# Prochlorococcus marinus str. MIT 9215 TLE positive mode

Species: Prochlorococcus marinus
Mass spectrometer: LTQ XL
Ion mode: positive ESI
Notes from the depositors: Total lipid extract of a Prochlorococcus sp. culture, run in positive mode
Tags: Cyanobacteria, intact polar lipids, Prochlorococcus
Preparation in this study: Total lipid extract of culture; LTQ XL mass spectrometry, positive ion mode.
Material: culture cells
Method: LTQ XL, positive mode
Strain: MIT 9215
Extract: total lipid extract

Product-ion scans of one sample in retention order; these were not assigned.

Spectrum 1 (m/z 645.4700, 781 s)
(291.286 16%)
(307.225 12%)
(337.278 18%)
(339.361 64%)
(345.358 26%)
(347.318 10%)
(363.367 35%)
(365.262 12%)
(387.313 9%)
(475.455 20%)
(477.423 7%)
(493.314 14%)
(531.638 7%)
(627.638 100%)

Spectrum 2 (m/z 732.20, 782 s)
(299.240 2%)
(534.768 7%)
(535.414 100%)
(553.024 65%)
(714.189 4%)
(714.930 40%)

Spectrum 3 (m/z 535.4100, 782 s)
(155.142 9%)
(191.169 8%)
(197.230 5%)
(205.159 17%)
(207.182 5%)
(215.170 19%)
(223.228 6%)
(225.161 13%)
(233.155 22%)
(251.154 100%)
(269.165 9%)
(285.342 26%)
(311.310 10%)
(365.234 52%)

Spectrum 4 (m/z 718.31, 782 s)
(285.187 100%)
(286.355 15%)
(309.261 9%)
(310.244 6%)
(311.239 62%)
(467.318 4%)
(520.501 8%)
(521.548 30%)
(537.298 9%)
(538.273 31%)
(539.145 69%)
(682.441 5%)
(683.560 6%)
(700.390 4%)

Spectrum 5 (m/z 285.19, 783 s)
(81.009 22%)
(83.029 10%)
(95.045 54%)
(96.991 17%)
(103.083 8%)
(109.011 26%)
(111.019 22%)
(117.059 8%)
(123.011 32%)
(137.120 19%)
(211.072 27%)
(212.155 7%)
(229.213 100%)
(230.284 10%)

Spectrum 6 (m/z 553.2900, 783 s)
(460.384 10%)
(492.329 9%)
(493.234 12%)
(494.265 8%)
(495.308 19%)
(496.299 46%)
(497.363 15%)
(506.409 7%)
(507.321 7%)
(509.249 7%)
(510.118 7%)
(525.205 16%)
(534.469 8%)
(535.460 100%)

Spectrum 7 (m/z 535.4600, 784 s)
(154.962 19%)
(205.227 9%)
(215.053 8%)
(251.188 54%)
(269.205 6%)
(282.039 5%)
(285.229 100%)
(324.383 9%)
(455.991 4%)
(461.254 4%)
(475.014 4%)
(488.452 4%)
(516.303 4%)
(517.499 18%)

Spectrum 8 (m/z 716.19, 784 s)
(283.181 12%)
(285.235 100%)
(309.239 48%)
(519.425 39%)
(535.467 49%)
(536.591 22%)
(537.288 41%)
(553.292 28%)
(573.306 20%)
(575.592 12%)
(655.305 19%)
(659.218 14%)
(696.976 12%)
(699.321 23%)

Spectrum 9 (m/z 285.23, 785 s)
(80.870 24%)
(83.093 6%)
(84.934 6%)
(88.865 9%)
(95.060 51%)
(96.998 15%)
(108.992 54%)
(110.970 26%)
(122.977 31%)
(137.069 42%)
(145.043 8%)
(191.025 13%)
(211.144 43%)
(229.229 100%)

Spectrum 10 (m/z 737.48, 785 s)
(291.245 4%)
(469.326 100%)
(470.283 22%)
(509.324 27%)
(510.333 6%)
(575.576 2%)

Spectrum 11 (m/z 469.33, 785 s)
(184.982 100%)
(186.098 4%)
(200.824 9%)
(203.149 12%)
(241.204 34%)
(243.035 60%)
(244.109 7%)
(259.052 5%)
(340.830 9%)
(411.195 11%)
(413.291 20%)

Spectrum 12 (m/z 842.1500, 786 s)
(563.373 40%)
(641.473 57%)
(666.613 41%)
(746.972 91%)
(769.480 45%)
(781.467 46%)
(782.484 45%)
(808.475 32%)
(809.368 46%)
(810.658 37%)
(811.490 37%)
(819.824 37%)
(823.543 100%)
(829.036 46%)

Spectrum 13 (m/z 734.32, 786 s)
(535.446 31%)
(536.467 100%)
(537.550 3%)
(553.314 42%)
(554.229 63%)
(714.516 3%)
(715.221 19%)
(716.002 100%)

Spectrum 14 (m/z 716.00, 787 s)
(213.102 7%)
(378.354 24%)
(434.456 20%)
(526.697 8%)
(535.535 100%)
(536.196 16%)
(553.259 58%)
(554.122 18%)
(570.161 5%)
(576.516 30%)
(633.432 44%)
(679.129 9%)
(688.209 49%)

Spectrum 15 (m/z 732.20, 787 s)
(533.408 5%)
(534.579 7%)
(535.481 100%)
(553.093 70%)
(714.259 6%)
(715.065 47%)

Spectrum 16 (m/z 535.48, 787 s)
(155.058 8%)
(191.210 5%)
(197.219 5%)
(205.184 13%)
(215.167 14%)
(223.250 4%)
(225.216 6%)
(233.201 18%)
(251.156 100%)
(269.224 9%)
(285.295 27%)
(311.210 11%)
(365.292 31%)
(366.338 5%)

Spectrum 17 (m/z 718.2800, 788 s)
(285.227 89%)
(286.260 16%)
(309.248 10%)
(310.362 8%)
(311.256 48%)
(520.540 14%)
(521.554 31%)
(536.246 4%)
(537.385 19%)
(538.927 100%)
(682.518 6%)
(683.528 4%)
(699.471 8%)
(700.368 6%)

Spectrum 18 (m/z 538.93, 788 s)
(211.082 19%)
(219.152 9%)
(229.235 12%)
(255.285 6%)
(271.240 5%)
(283.259 7%)
(286.256 27%)
(309.167 14%)
(310.216 13%)
(311.387 93%)
(464.472 9%)
(519.765 20%)
(520.644 41%)
(521.592 100%)

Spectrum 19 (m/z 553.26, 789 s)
(453.273 8%)
(460.361 14%)
(493.312 14%)
(494.210 12%)
(495.391 21%)
(496.300 56%)
(497.200 16%)
(506.206 10%)
(507.208 8%)
(524.510 10%)
(525.304 11%)
(526.427 7%)
(534.275 10%)
(535.385 100%)

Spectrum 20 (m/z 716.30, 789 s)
(283.249 10%)
(285.235 100%)
(309.309 31%)
(311.331 13%)
(519.540 30%)
(535.449 59%)
(536.522 32%)
(537.238 46%)
(552.781 14%)
(553.447 12%)
(573.419 13%)
(659.274 14%)
(681.513 11%)
(699.361 14%)

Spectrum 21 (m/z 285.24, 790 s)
(80.948 31%)
(83.053 5%)
(95.019 61%)
(97.006 15%)
(99.077 5%)
(103.083 6%)
(109.052 49%)
(110.930 23%)
(123.111 39%)
(125.028 7%)
(137.007 25%)
(193.034 5%)
(211.141 41%)
(229.282 100%)

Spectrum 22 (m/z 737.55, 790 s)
(291.197 4%)
(469.311 100%)
(470.317 20%)
(509.339 24%)
(510.350 5%)

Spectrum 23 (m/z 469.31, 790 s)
(184.970 100%)
(186.065 10%)
(202.974 10%)
(204.204 8%)
(241.053 63%)
(243.076 84%)
(258.978 6%)
(308.319 6%)
(325.076 10%)
(379.457 4%)
(411.390 6%)
(413.382 13%)

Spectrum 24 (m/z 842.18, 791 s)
(463.445 52%)
(535.494 58%)
(562.285 51%)
(647.193 77%)
(746.907 72%)
(770.563 71%)
(785.522 45%)
(805.440 44%)
(808.786 43%)
(810.066 67%)
(823.100 100%)
(824.150 48%)
(829.635 65%)
(832.620 55%)

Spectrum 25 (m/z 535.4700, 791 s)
(154.997 29%)
(205.096 7%)
(215.073 11%)
(223.206 11%)
(233.177 13%)
(251.163 70%)
(252.200 10%)
(269.109 13%)
(281.088 14%)
(285.214 100%)
(286.237 10%)
(407.343 6%)
(503.078 8%)
(518.931 15%)

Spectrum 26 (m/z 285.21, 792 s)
(80.988 33%)
(82.879 14%)
(88.994 8%)
(94.972 100%)
(96.017 11%)
(97.059 13%)
(109.020 44%)
(123.044 29%)
(135.072 26%)
(137.095 52%)
(149.159 17%)
(173.159 19%)
(211.209 40%)
(229.266 36%)

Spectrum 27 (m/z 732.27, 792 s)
(533.465 5%)
(535.482 100%)
(552.527 19%)
(553.211 57%)
(714.216 6%)
(714.965 47%)

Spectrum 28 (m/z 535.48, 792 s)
(155.035 7%)
(167.141 6%)
(205.198 10%)
(215.243 19%)
(223.206 6%)
(225.162 4%)
(233.233 21%)
(251.175 100%)
(269.149 6%)
(285.307 32%)
(339.331 3%)
(364.338 3%)
(365.354 23%)
(366.327 3%)

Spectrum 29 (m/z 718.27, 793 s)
(285.196 100%)
(286.292 17%)
(309.242 9%)
(310.215 10%)
(311.311 65%)
(520.499 13%)
(521.555 35%)
(536.701 6%)
(537.695 16%)
(538.436 30%)
(539.139 70%)
(682.331 7%)
(699.236 5%)
(699.912 5%)

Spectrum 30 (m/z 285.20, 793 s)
(80.941 25%)
(82.921 13%)
(95.090 73%)
(96.112 12%)
(97.029 21%)
(109.033 59%)
(110.882 25%)
(117.064 9%)
(123.000 42%)
(137.156 25%)
(211.077 66%)
(212.164 11%)
(229.161 100%)
(230.164 13%)

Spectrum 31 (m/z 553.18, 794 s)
(460.336 16%)
(480.379 18%)
(493.238 28%)
(494.303 18%)
(495.232 33%)
(496.289 100%)
(497.373 14%)
(506.363 15%)
(507.282 15%)
(508.278 15%)
(524.280 19%)
(525.335 21%)
(534.147 12%)
(535.456 82%)

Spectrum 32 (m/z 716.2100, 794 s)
(283.208 13%)
(285.223 100%)
(309.252 45%)
(311.282 11%)
(519.521 36%)
(535.460 35%)
(537.270 71%)
(553.008 16%)
(573.389 7%)
(575.495 6%)
(681.531 10%)
(697.581 8%)
(698.511 8%)
(699.426 17%)

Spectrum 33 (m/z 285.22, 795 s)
(80.963 19%)
(82.941 15%)
(88.901 4%)
(95.013 71%)
(97.027 29%)
(98.881 5%)
(102.987 11%)
(109.108 91%)
(111.070 36%)
(123.050 47%)
(137.112 17%)
(193.159 15%)
(211.152 52%)
(229.283 100%)

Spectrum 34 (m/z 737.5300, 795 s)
(291.238 3%)
(469.311 100%)
(470.352 24%)
(509.331 24%)
(510.376 6%)
(539.353 2%)
(575.403 3%)

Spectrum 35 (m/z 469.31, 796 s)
(185.072 86%)
(186.219 8%)
(201.208 5%)
(203.132 11%)
(241.133 61%)
(243.121 100%)
(244.030 9%)
(259.013 45%)
(365.305 4%)
(413.391 19%)
(439.338 2%)

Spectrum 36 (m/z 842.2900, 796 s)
(563.239 64%)
(647.300 76%)
(666.494 42%)
(746.971 80%)
(781.747 47%)
(782.445 55%)
(801.981 37%)
(808.651 47%)
(809.655 55%)
(811.411 39%)
(823.554 52%)
(824.486 68%)
(828.333 100%)
(832.271 54%)

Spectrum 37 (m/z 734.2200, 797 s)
(467.263 5%)
(469.392 9%)
(493.370 3%)
(535.489 60%)
(536.453 100%)
(551.948 2%)
(552.583 7%)
(553.208 44%)
(554.161 89%)
(714.346 8%)
(715.247 57%)
(716.018 88%)

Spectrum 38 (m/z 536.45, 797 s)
(155.121 8%)
(205.153 10%)
(215.230 19%)
(216.214 11%)
(225.232 9%)
(233.249 12%)
(234.174 14%)
(251.167 100%)
(252.249 52%)
(269.080 12%)
(285.217 38%)
(286.263 32%)
(365.306 25%)
(366.266 18%)

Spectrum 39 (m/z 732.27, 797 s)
(533.375 3%)
(534.424 11%)
(535.463 100%)
(551.326 2%)
(552.529 18%)
(553.311 58%)
(713.264 3%)
(713.985 3%)
(714.984 54%)

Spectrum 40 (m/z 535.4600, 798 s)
(155.096 6%)
(163.120 6%)
(205.161 12%)
(215.197 13%)
(223.107 7%)
(225.226 11%)
(233.226 23%)
(251.207 100%)
(269.200 8%)
(285.275 26%)
(291.364 3%)
(311.248 6%)
(365.400 29%)
(366.285 4%)

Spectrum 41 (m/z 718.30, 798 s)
(285.249 90%)
(286.178 13%)
(309.316 12%)
(310.312 9%)
(311.233 56%)
(520.508 12%)
(521.541 31%)
(536.754 5%)
(537.652 12%)
(539.035 100%)
(682.426 5%)
(683.586 5%)
(699.534 5%)
(700.625 10%)

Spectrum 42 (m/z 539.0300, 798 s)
(210.969 9%)
(217.271 9%)
(219.162 10%)
(229.101 20%)
(237.120 30%)
(285.193 100%)
(286.295 20%)
(293.134 9%)
(311.281 90%)
(312.334 6%)
(446.398 5%)
(502.592 6%)
(520.491 51%)
(521.597 76%)

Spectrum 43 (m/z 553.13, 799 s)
(338.267 13%)
(460.408 32%)
(493.240 29%)
(495.288 34%)
(496.314 99%)
(497.289 23%)
(506.383 19%)
(507.357 17%)
(510.316 15%)
(521.215 14%)
(524.242 14%)
(525.314 28%)
(534.582 20%)
(535.454 100%)

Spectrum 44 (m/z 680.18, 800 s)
(333.287 10%)
(607.417 10%)
(619.217 37%)
(620.272 10%)
(622.785 22%)
(623.539 16%)
(644.364 13%)
(647.227 100%)
(648.394 15%)
(649.269 10%)
(660.561 25%)
(661.374 80%)
(662.441 19%)
(663.300 21%)

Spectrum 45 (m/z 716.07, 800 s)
(285.229 100%)
(309.230 42%)
(418.356 12%)
(519.470 31%)
(535.440 51%)
(536.468 16%)
(537.369 45%)
(552.953 22%)
(573.307 13%)
(575.459 13%)
(681.381 13%)
(696.558 15%)
(698.224 20%)
(699.269 27%)

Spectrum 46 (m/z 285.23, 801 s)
(80.960 48%)
(84.996 12%)
(88.895 11%)
(95.015 56%)
(97.104 30%)
(103.078 10%)
(109.049 50%)
(111.009 18%)
(123.100 54%)
(137.042 30%)
(151.162 10%)
(193.176 12%)
(211.210 63%)
(229.252 100%)

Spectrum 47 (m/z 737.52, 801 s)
(291.280 3%)
(469.314 100%)
(470.386 19%)
(509.325 24%)
(510.394 6%)
(539.332 5%)
(575.467 2%)
(718.876 8%)

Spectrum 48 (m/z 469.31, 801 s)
(169.085 4%)
(185.078 86%)
(186.104 5%)
(203.175 15%)
(211.895 4%)
(241.019 44%)
(243.151 100%)
(259.033 11%)
(307.270 8%)
(365.343 6%)
(413.129 12%)

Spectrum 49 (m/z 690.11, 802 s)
(283.264 31%)
(285.290 31%)
(431.135 27%)
(447.380 35%)
(510.593 34%)
(549.690 60%)
(604.977 26%)
(629.413 37%)
(631.273 26%)
(657.203 32%)
(658.285 27%)
(659.233 34%)
(671.413 88%)
(672.514 100%)

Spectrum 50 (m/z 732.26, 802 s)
(285.306 3%)
(533.605 6%)
(534.648 23%)
(535.551 100%)
(551.499 2%)
(552.545 21%)
(553.306 64%)
(713.686 6%)
(714.355 4%)
(715.021 55%)

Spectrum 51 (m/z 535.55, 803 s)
(149.131 6%)
(159.154 7%)
(189.033 11%)
(191.203 6%)
(205.176 8%)
(215.199 15%)
(223.085 11%)
(225.182 8%)
(233.197 27%)
(251.232 100%)
(285.266 25%)
(364.418 10%)
(365.271 31%)
(366.337 6%)

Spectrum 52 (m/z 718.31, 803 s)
(285.255 99%)
(286.312 18%)
(309.327 9%)
(310.311 10%)
(311.252 57%)
(467.322 5%)
(520.495 8%)
(521.468 28%)
(536.889 6%)
(537.677 11%)
(538.966 100%)
(699.397 6%)
(700.296 7%)
(701.126 6%)

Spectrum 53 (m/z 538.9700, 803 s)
(211.270 11%)
(219.241 3%)
(229.142 17%)
(255.222 3%)
(285.285 69%)
(286.195 3%)
(309.143 12%)
(310.042 6%)
(311.335 81%)
(325.196 4%)
(445.415 4%)
(502.535 5%)
(520.371 47%)
(521.476 100%)

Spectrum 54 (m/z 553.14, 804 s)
(337.204 13%)
(460.298 23%)
(492.203 14%)
(493.208 36%)
(495.430 36%)
(496.297 96%)
(497.342 24%)
(506.281 14%)
(507.302 21%)
(509.295 12%)
(524.308 20%)
(525.298 18%)
(534.329 23%)
(535.399 100%)

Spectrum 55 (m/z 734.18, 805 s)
(467.288 10%)
(469.357 26%)
(483.310 4%)
(493.420 4%)
(507.407 7%)
(509.329 4%)
(535.488 81%)
(536.456 94%)
(552.684 18%)
(553.293 63%)
(554.173 85%)
(714.280 11%)
(714.967 62%)
(715.924 100%)

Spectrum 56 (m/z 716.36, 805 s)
(283.220 11%)
(285.266 100%)
(309.210 48%)
(519.488 44%)
(535.544 33%)
(536.536 26%)
(537.320 63%)
(553.591 9%)
(575.473 8%)
(659.311 11%)
(681.308 13%)
(697.377 15%)
(698.603 19%)
(699.495 24%)

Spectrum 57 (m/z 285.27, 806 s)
(82.901 15%)
(84.984 8%)
(89.086 11%)
(95.030 88%)
(97.024 19%)
(109.036 51%)
(111.053 32%)
(112.926 8%)
(123.000 51%)
(129.077 10%)
(137.138 36%)
(193.233 19%)
(211.167 51%)
(229.186 100%)

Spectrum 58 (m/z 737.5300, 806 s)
(285.271 3%)
(291.297 3%)
(469.308 100%)
(470.414 22%)
(497.373 2%)
(509.315 26%)
(510.407 7%)
(539.388 11%)
(575.371 2%)
(718.910 16%)

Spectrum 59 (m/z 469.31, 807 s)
(184.940 100%)
(200.948 14%)
(203.008 32%)
(204.160 3%)
(241.047 32%)
(242.099 10%)
(243.191 95%)
(244.203 10%)
(251.293 9%)
(259.105 11%)
(307.294 26%)
(413.296 27%)

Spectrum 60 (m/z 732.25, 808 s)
(371.170 5%)
(385.160 4%)
(533.487 6%)
(534.607 21%)
(535.481 100%)
(552.348 18%)
(553.197 64%)
(591.610 4%)
(671.125 3%)
(699.233 5%)
(704.259 7%)
(713.197 4%)
(714.089 19%)
(715.055 51%)

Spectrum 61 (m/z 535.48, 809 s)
(155.037 8%)
(161.154 4%)
(189.199 12%)
(191.133 9%)
(205.233 9%)
(215.058 22%)
(225.139 14%)
(233.215 25%)
(251.217 100%)
(269.168 11%)
(285.298 43%)
(293.151 5%)
(365.262 53%)
(517.523 5%)

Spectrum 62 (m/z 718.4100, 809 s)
(285.237 100%)
(286.230 15%)
(309.255 7%)
(310.276 5%)
(311.273 63%)
(520.504 8%)
(521.525 36%)
(537.640 10%)
(538.370 19%)
(539.105 74%)
(577.647 5%)
(683.454 4%)
(699.455 4%)
(700.372 9%)

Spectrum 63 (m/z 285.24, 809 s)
(78.970 8%)
(80.883 40%)
(84.996 16%)
(88.980 9%)
(95.077 38%)
(96.871 22%)
(109.050 47%)
(110.108 9%)
(110.987 17%)
(123.060 50%)
(137.036 31%)
(211.205 34%)
(229.234 100%)
(230.185 10%)

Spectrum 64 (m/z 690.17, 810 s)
(283.197 36%)
(285.352 41%)
(433.513 16%)
(493.414 20%)
(510.438 43%)
(549.562 100%)
(629.136 23%)
(630.124 25%)
(631.284 23%)
(654.597 16%)
(657.190 30%)
(662.328 17%)
(671.452 79%)
(672.493 72%)

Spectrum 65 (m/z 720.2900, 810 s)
(285.238 85%)
(286.253 47%)
(311.271 56%)
(312.332 38%)
(467.380 11%)
(469.348 28%)
(493.359 16%)
(521.379 15%)
(522.494 30%)
(539.307 79%)
(540.358 100%)
(556.720 7%)
(701.439 6%)
(702.078 11%)

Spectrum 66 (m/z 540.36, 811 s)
(211.121 6%)
(220.199 2%)
(229.039 12%)
(237.182 10%)
(255.220 5%)
(285.266 82%)
(286.267 39%)
(293.228 2%)
(311.290 100%)
(312.264 46%)
(327.318 20%)
(447.410 2%)
(521.459 95%)
(522.444 69%)

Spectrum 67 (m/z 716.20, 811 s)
(285.292 100%)
(309.228 55%)
(418.387 16%)
(518.676 19%)
(519.516 31%)
(535.458 51%)
(536.579 31%)
(537.327 55%)
(552.790 13%)
(575.584 22%)
(696.498 17%)
(697.560 26%)
(698.523 13%)
(699.415 22%)

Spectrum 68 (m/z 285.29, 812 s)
(81.029 20%)
(83.000 15%)
(88.953 9%)
(95.039 55%)
(97.038 13%)
(109.111 54%)
(111.007 25%)
(113.035 9%)
(123.025 66%)
(127.158 12%)
(137.096 8%)
(159.013 6%)
(211.214 45%)
(229.226 100%)

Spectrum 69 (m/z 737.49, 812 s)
(285.242 4%)
(291.203 3%)
(469.313 100%)
(470.303 24%)
(495.411 2%)
(497.457 3%)
(509.331 23%)
(510.338 7%)
(539.325 21%)
(540.330 2%)
(718.182 3%)
(718.948 27%)
(719.946 3%)

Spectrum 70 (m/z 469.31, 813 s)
(185.013 94%)
(186.081 4%)
(203.085 36%)
(241.193 100%)
(243.227 20%)
(244.161 8%)
(257.176 6%)
(259.020 5%)
(307.090 14%)
(333.255 27%)
(353.101 19%)
(410.970 9%)
(413.180 7%)
(452.383 4%)

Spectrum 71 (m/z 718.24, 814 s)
(285.196 90%)
(286.241 21%)
(309.260 9%)
(311.300 49%)
(467.347 7%)
(520.481 10%)
(521.465 30%)
(537.278 12%)
(538.985 100%)
(576.843 4%)
(577.672 7%)
(682.355 5%)
(699.465 8%)
(700.407 12%)

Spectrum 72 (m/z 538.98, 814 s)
(149.012 3%)
(211.211 6%)
(235.120 3%)
(237.185 4%)
(283.188 6%)
(284.083 11%)
(285.287 100%)
(309.305 8%)
(310.383 10%)
(312.192 4%)
(428.488 4%)
(446.462 7%)
(520.456 58%)
(521.474 77%)

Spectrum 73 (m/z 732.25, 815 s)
(299.262 3%)
(371.345 12%)
(385.199 11%)
(533.504 3%)
(534.725 13%)
(535.462 100%)
(550.897 2%)
(552.435 17%)
(553.170 57%)
(591.618 5%)
(704.302 7%)
(713.563 11%)
(714.317 11%)
(714.922 45%)

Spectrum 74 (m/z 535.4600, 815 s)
(177.115 7%)
(189.176 16%)
(215.229 17%)
(223.220 16%)
(225.016 15%)
(233.193 19%)
(251.145 100%)
(269.242 10%)
(285.245 64%)
(311.197 12%)
(364.262 9%)
(365.298 46%)
(366.317 8%)
(517.700 12%)

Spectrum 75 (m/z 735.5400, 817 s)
(467.344 25%)
(469.264 100%)
(470.394 19%)
(481.295 10%)
(495.338 9%)
(507.329 23%)
(508.430 7%)
(536.601 7%)
(537.433 40%)
(538.449 7%)
(555.134 20%)
(699.390 5%)
(716.368 13%)
(717.064 33%)

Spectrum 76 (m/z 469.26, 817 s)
(185.050 100%)
(241.174 47%)
(242.291 4%)
(243.091 83%)
(244.161 14%)
(307.320 3%)
(365.311 44%)
(414.201 16%)

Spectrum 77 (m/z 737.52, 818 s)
(285.255 5%)
(291.289 4%)
(468.411 2%)
(469.327 100%)
(470.303 31%)
(497.359 4%)
(508.319 3%)
(509.319 25%)
(510.339 6%)
(539.355 21%)
(540.367 2%)
(701.418 3%)
(718.321 7%)
(718.998 26%)

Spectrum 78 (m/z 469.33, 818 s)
(167.014 13%)
(185.064 86%)
(203.072 14%)
(211.140 11%)
(211.980 16%)
(241.110 100%)
(243.097 79%)
(258.940 27%)
(294.362 8%)
(395.322 24%)
(413.424 56%)
(414.289 15%)
(423.264 10%)
(431.005 13%)

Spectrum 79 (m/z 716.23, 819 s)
(283.327 12%)
(285.258 100%)
(309.245 40%)
(519.542 37%)
(535.480 21%)
(536.510 20%)
(537.214 50%)
(553.235 9%)
(575.463 17%)
(681.285 10%)
(696.535 21%)
(697.479 17%)
(698.466 15%)
(699.403 22%)

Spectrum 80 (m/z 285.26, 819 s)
(81.005 24%)
(85.014 7%)
(93.033 8%)
(94.978 68%)
(97.084 50%)
(103.113 9%)
(109.045 80%)
(111.086 21%)
(123.090 53%)
(129.093 9%)
(137.122 25%)
(193.213 12%)
(211.194 57%)
(229.132 100%)

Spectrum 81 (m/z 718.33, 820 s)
(285.238 89%)
(286.251 14%)
(309.244 8%)
(310.304 7%)
(311.280 61%)
(371.369 5%)
(467.342 4%)
(520.598 9%)
(521.492 32%)
(537.603 14%)
(539.021 100%)
(577.479 8%)
(699.349 6%)
(700.732 15%)

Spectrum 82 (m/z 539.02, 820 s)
(211.108 13%)
(235.198 8%)
(237.131 12%)
(255.089 9%)
(283.156 4%)
(285.184 70%)
(286.349 12%)
(309.349 8%)
(310.155 18%)
(311.252 98%)
(374.099 4%)
(463.662 6%)
(520.411 44%)
(521.477 100%)

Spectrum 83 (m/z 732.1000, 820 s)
(371.202 33%)
(385.237 38%)
(533.549 23%)
(534.447 50%)
(535.514 61%)
(552.224 52%)
(553.146 29%)
(589.442 11%)
(590.571 10%)
(591.518 14%)
(704.184 21%)
(713.325 42%)
(714.259 100%)
(715.371 21%)

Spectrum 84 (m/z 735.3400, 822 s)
(285.239 6%)
(289.248 7%)
(467.331 20%)
(469.321 100%)
(470.400 18%)
(481.243 12%)
(495.295 11%)
(507.358 27%)
(536.711 9%)
(537.407 59%)
(538.466 6%)
(555.064 16%)
(699.283 8%)
(716.894 49%)

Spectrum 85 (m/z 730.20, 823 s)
(532.922 17%)
(533.547 100%)
(550.332 17%)
(551.176 44%)
(589.548 40%)
(669.224 12%)
(670.222 13%)
(697.233 23%)
(698.310 13%)
(699.102 11%)
(701.680 14%)
(711.394 21%)
(712.646 89%)
(713.488 32%)

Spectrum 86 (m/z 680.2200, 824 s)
(333.233 9%)
(603.280 11%)
(619.158 32%)
(623.346 13%)
(629.220 10%)
(637.214 8%)
(644.300 29%)
(647.254 100%)
(648.326 46%)
(649.302 14%)
(660.763 22%)
(661.414 52%)
(662.384 16%)
(663.393 11%)

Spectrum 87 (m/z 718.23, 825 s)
(285.219 100%)
(286.219 18%)
(309.219 10%)
(310.236 7%)
(311.300 61%)
(520.482 10%)
(521.457 27%)
(537.208 15%)
(538.029 9%)
(539.051 93%)
(577.633 10%)
(683.554 5%)
(699.597 8%)
(700.392 10%)

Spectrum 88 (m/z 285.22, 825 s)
(81.014 23%)
(82.922 7%)
(85.007 8%)
(95.042 25%)
(97.042 20%)
(103.002 15%)
(109.039 39%)
(110.949 19%)
(116.905 6%)
(123.029 26%)
(137.022 19%)
(211.241 47%)
(229.152 100%)
(230.209 17%)

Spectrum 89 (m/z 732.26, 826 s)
(371.180 14%)
(385.236 18%)
(507.503 4%)
(533.435 12%)
(534.423 42%)
(535.579 40%)
(551.052 15%)
(552.162 51%)
(553.172 16%)
(590.483 6%)
(591.543 5%)
(704.296 7%)
(712.828 6%)
(714.028 100%)

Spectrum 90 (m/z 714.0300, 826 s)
(309.301 20%)
(371.281 19%)
(376.390 23%)
(418.353 26%)
(436.357 22%)
(457.895 21%)
(534.247 100%)
(660.366 44%)
(681.242 25%)
(683.633 22%)
(685.367 34%)
(687.349 41%)
(696.531 56%)
(705.663 29%)

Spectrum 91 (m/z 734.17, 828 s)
(371.310 6%)
(385.234 12%)
(467.331 17%)
(469.368 100%)
(481.266 21%)
(495.436 16%)
(507.336 31%)
(535.527 15%)
(536.422 13%)
(537.447 18%)
(553.277 10%)
(554.219 11%)
(714.965 12%)
(716.038 17%)
